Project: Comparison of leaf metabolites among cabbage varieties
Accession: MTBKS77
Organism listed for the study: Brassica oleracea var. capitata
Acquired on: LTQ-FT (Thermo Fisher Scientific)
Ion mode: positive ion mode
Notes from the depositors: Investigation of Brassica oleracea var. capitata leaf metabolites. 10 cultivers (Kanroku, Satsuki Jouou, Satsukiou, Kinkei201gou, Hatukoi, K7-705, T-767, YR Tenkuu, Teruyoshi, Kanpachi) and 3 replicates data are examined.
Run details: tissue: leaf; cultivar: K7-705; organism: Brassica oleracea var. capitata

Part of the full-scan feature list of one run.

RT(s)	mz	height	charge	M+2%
2434	711.483	1.6e4	-	-
2434	748.521	1.3e4	-	-
2434	376.021	1.3e4	-	-
2434	725.512	9.2e3	-	-
2434	710.500	8.8e3	-	-
2436	811.402	2.6e4	-	-
2438	253.086	1.3e4	-	-
2438	713.483	8.5e3	-	-
2440	725.440	1.1e4	-	-
2440	633.376	9.7e3	-	-
2442	1124.722	1.5e4	-	-
2442	707.493	6.9e3	-	-
2444	249.206	1.8e4	-	-
2444	315.093	1.4e4	-	-
2444	546.278	1.3e4	-	-
2444	1118.794	1.1e4	-	-
2444	198.185	1.1e4	-	-
2444	745.465	1.0e4	-	-
2444	1125.619	9.6e3	-	-
2446	309.997	1.8e4	-	-
2446	859.534	1.3e4	-	-
2446	711.512	1.2e4	-	-
2446	653.381	1.1e4	-	-
2446	711.526	7.2e3	-	-
2448	380.038	2.3e4	-	-
2448	810.939	1.3e4	-	-
2448	746.505	1.3e4	-	-
2448	673.481	1.0e4	-	-
2450	576.507	1.3e4	-	-
2450	1146.755	1.3e4	-	-
2450	1315.741	7.8e3	-	-
2453	253.086	1.7e4	-	-
2453	640.287	9.7e3	-	-
2453	810.956	9.0e3	-	-
2453	378.049	8.2e3	-	-
2453	591.365	6.9e3	-	-
2455	834.476	1.3e4	-	-
2455	725.511	1.3e4	-	-
2455	600.506	1.2e4	-	-
2455	1124.755	9.8e3	-	-
